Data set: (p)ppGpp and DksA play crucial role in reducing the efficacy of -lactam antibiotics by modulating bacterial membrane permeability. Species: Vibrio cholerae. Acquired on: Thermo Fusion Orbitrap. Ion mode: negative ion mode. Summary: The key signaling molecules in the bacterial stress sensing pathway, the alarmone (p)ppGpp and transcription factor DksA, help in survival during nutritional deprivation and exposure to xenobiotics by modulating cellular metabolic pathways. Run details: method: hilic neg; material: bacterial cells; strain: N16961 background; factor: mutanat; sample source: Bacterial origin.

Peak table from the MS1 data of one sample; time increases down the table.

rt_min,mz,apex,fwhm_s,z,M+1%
4.16,690.7358,1.4e4,19,-,-
4.16,422.8466,1.3e4,27,-,-
4.16,614.8060,1.1e4,19,-,-
4.16,404.8933,9.9e3,23,-,-
4.16,199.0724,9.3e3,11,-,-
4.16,622.9234,8.3e3,12,-,-
4.16,446.8441,7.5e3,19,-,-
4.16,630.6677,7.4e3,25,-,-
4.16,120.0266,7.2e3,21,-,-
4.16,504.8965,6.8e3,14,-,-
4.16,600.8293,6.8e3,18,-,-
4.16,408.8701,6.3e3,18,-,-
4.16,310.9492,6.0e3,16,-,-
4.16,139.0011,5.6e3,30,-,-
4.16,329.8596,5.3e3,28,-,-
4.16,426.8753,4.9e3,21,-,-
4.16,214.9875,4.8e3,11,-,-
4.16,290.8613,4.7e3,32,-,-
4.19,238.9367,4.1e4,35,-,-
4.19,230.9050,2.9e4,37,-,-
4.19,176.9750,2.7e4,34,-,-
4.19,534.7530,2.4e4,27,-,-
4.19,212.9339,2.3e4,34,-,-
4.19,241.8842,1.7e4,27,-,-
4.19,518.7788,1.4e4,25,-,-
4.19,222.9627,9.1e3,66,-,-
4.19,580.8268,7.7e3,14,-,-
4.19,572.7091,7.1e3,25,-,-
4.19,672.7649,6.7e3,18,-,-
4.19,594.7091,5.7e3,25,-,-
4.19,750.6922,5.6e3,12,-,-
4.22,442.8491,2.3e4,27,-,-
4.22,444.8465,2.1e4,27,-,-
4.22,302.0286,1.7e4,9,-,-
4.22,281.8551,1.5e4,32,-,-
4.22,608.6860,1.2e4,28,-,-
4.22,306.8353,1.2e4,39,-,-
4.22,191.9552,1.1e4,28,-,-
4.22,406.8905,9.5e3,27,-,-
4.22,324.8404,8.8e3,44,-,-
4.22,214.9309,8.5e3,28,-,-
4.22,692.7333,8.0e3,19,-,-
4.22,240.9348,8.0e3,37,-,-
4.22,764.6687,7.9e3,19,-,-
4.22,556.7349,7.8e3,30,-,-
4.22,398.7730,7.7e3,34,-,-
4.22,592.7118,7.3e3,28,-,-
4.22,554.7377,6.3e3,27,-,-
4.22,349.9353,4.8e3,12,-,-
4.25,340.8144,3.7e4,39,-,-
4.25,264.8846,3.1e4,37,-,-
4.25,117.0352,3.1e4,14,-,-
4.25,516.7816,1.2e4,27,-,-
4.25,414.7470,1.2e4,35,-,-
4.25,536.7505,1.2e4,27,-,-
4.25,248.9107,1.0e4,35,-,-
4.25,173.0567,8.7e3,46,-,-
4.25,684.6157,8.4e3,21,-,-
4.25,610.6831,8.1e3,25,-,-
4.25,359.1252,7.5e3,12,-,-
4.25,236.9785,6.7e3,21,-,-
4.25,194.9470,6.4e3,23,-,-
4.25,336.9139,6.2e3,30,-,-
4.28,302.8405,5.0e4,66,-,-
4.28,242.0784,2.4e4,39,-,-
4.28,496.7791,1.9e4,27,-,-
4.28,117.3568,1.4e4,18,-,-
4.28,480.8049,1.2e4,28,-,-
4.28,606.6887,8.5e3,21,-,-
4.28,500.7742,7.2e3,23,-,-
4.28,91.0551,6.3e3,16,-,-
4.28,314.8670,5.7e3,12,-,-
4.28,780.5306,5.6e3,23,-,-
4.28,479.7221,4.8e3,16,-,-
4.31,163.0400,2.6e4,23,-,-
4.31,286.8666,2.4e4,37,-,-
4.31,250.9078,8.5e3,34,-,-
4.31,416.7443,8.3e3,62,-,-
4.31,181.0506,8.0e3,23,-,-
4.31,212.0751,5.0e3,37,-,-
4.34,304.8378,4.5e4,41,-,-
4.34,378.7704,3.1e4,68,-,-
4.34,526.6355,2.3e4,39,-,-
4.34,436.7289,2.2e4,39,-,-
4.34,360.7992,1.8e4,43,-,-
4.34,438.7262,1.7e4,23,-,-
4.34,510.6614,1.7e4,46,-,-
4.34,602.5657,1.4e4,23,-,-
4.34,512.6587,1.4e4,60,-,-
4.34,600.5684,1.2e4,39,-,-
4.34,530.6304,1.1e4,34,-,-
4.34,682.6186,9.1e3,30,-,-
4.34,261.0020,9.1e3,21,-,-
4.34,508.6645,9.0e3,53,-,-
4.34,456.6979,8.6e3,37,-,-
4.34,364.7937,8.3e3,71,-,-
4.34,678.4955,7.0e3,25,-,-
4.34,162.9398,6.6e3,28,-,-
4.34,810.3876,5.5e3,12,-,-
4.34,570.7116,5.4e3,25,-,-
